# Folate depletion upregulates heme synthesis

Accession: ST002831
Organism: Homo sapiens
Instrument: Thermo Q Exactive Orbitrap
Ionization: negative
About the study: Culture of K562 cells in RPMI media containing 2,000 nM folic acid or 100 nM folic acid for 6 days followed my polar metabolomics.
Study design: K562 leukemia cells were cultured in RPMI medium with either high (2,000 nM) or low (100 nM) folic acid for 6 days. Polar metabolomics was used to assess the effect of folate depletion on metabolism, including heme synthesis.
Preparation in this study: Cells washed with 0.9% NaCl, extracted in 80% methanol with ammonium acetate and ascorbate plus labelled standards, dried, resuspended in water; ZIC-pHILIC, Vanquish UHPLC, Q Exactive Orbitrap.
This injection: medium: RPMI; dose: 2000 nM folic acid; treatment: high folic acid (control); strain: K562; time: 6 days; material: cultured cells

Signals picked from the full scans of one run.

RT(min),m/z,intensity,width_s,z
7.83,127.004,2.1e6,20,1
7.86,88.004,5.9e6,24,-
7.86,130.014,4.0e6,24,1
7.86,190.036,3.5e6,30,1
7.90,136.033,9.7e5,9,-
7.94,87.020,5.3e6,9,-
7.94,259.046,9.6e5,12,1
7.97,249.042,6.0e6,20,1
7.97,287.052,3.0e6,15,-
7.97,248.046,1.5e6,20,1
7.97,297.025,1.4e6,18,1
7.97,323.079,1.1e6,12,1
8.01,88.004,5.9e6,13,1
8.01,111.020,1.1e6,17,1
8.04,164.039,1.8e6,9,-
8.06,350.073,2.5e6,17,1
8.15,201.052,8.8e6,13,1
8.15,75.009,1.8e6,9,-
8.19,213.004,1.4e6,17,-
8.22,249.042,4.4e6,4,-
8.22,169.014,1.1e6,26,-
8.22,309.063,1.1e6,10,1
8.22,248.046,9.2e5,5,-
8.24,279.040,1.2e6,25,-
8.26,293.049,1.1e7,14,-
8.26,165.040,1.1e7,11,-
8.26,117.019,8.0e6,9,-
8.26,245.043,5.0e6,10,1
8.26,134.988,4.1e6,9,-
8.30,135.030,2.4e9,15,1
8.30,279.053,2.7e8,22,1
8.30,278.057,6.9e7,24,-
8.30,295.012,1.9e7,9,1
8.30,75.009,1.8e7,13,1
8.30,431.050,1.7e7,9,1
8.30,271.067,1.4e7,11,1
8.30,89.024,7.6e6,13,-
8.30,71.014,1.8e6,13,-
8.31,313.023,2.8e7,13,1
8.31,391.001,1.6e6,15,1
8.33,135.024,1.6e7,11,-
8.33,135.023,7.0e6,11,-
8.33,135.014,2.2e6,9,-
8.33,135.019,2.0e6,11,-
8.33,445.051,1.4e6,11,1
8.33,294.052,1.2e6,13,1
8.33,87.009,9.8e5,15,-
8.37,135.073,2.8e6,11,-
8.40,329.063,1.3e6,15,-
8.44,356.026,1.6e6,13,-
8.44,192.988,1.2e6,11,-
8.47,486.110,1.4e6,12,1
8.47,309.063,1.0e6,9,1
8.47,217.035,1.0e6,17,-
8.54,202.036,4.4e6,17,1
8.54,190.036,3.5e6,11,-
8.54,275.041,2.0e6,15,1
8.54,239.003,2.0e6,11,-
8.54,94.925,9.9e5,13,-
8.58,191.020,1.1e7,13,1
8.58,92.928,1.2e6,13,-
8.58,290.088,1.1e6,9,1
8.58,147.030,9.9e5,15,-
8.62,215.033,4.9e7,11,1
8.62,129.019,2.5e7,11,1
8.62,96.970,3.7e6,21,-
8.62,273.073,3.4e6,10,1
8.62,143.010,2.4e6,9,-
8.62,85.029,1.5e6,13,-
8.62,98.967,1.4e6,21,-
8.65,386.050,5.4e6,13,1
8.65,350.073,4.1e6,10,-
8.65,378.098,3.5e6,11,1
8.65,308.099,2.0e6,9,1
8.65,118.051,2.0e6,6,-
8.65,237.061,1.4e6,12,1
8.67,335.043,6.9e6,13,1
8.67,334.046,1.8e6,12,-
8.67,223.025,1.3e6,18,-
8.67,367.105,9.9e5,6,1
8.69,323.079,1.9e7,9,1
8.69,322.083,4.7e6,8,-
8.69,153.019,2.8e6,26,-
8.69,262.074,9.7e5,6,1
8.71,486.110,1.3e6,9,1
8.72,118.051,2.8e6,6,1
8.74,292.072,8.9e6,11,1
8.76,242.080,8.8e6,12,1
8.79,154.062,5.6e6,15,1
8.79,392.133,1.7e6,11,1
8.81,318.096,1.5e7,11,1
8.81,256.095,6.7e6,11,1
8.81,428.109,1.2e6,9,1
8.83,171.006,3.0e7,13,1
8.83,197.022,5.5e6,13,1
8.83,215.020,1.6e6,15,1
8.83,226.048,1.2e6,11,1
8.87,130.051,8.2e6,13,1
8.87,442.123,9.6e5,10,1
8.89,309.063,1.0e7,11,1
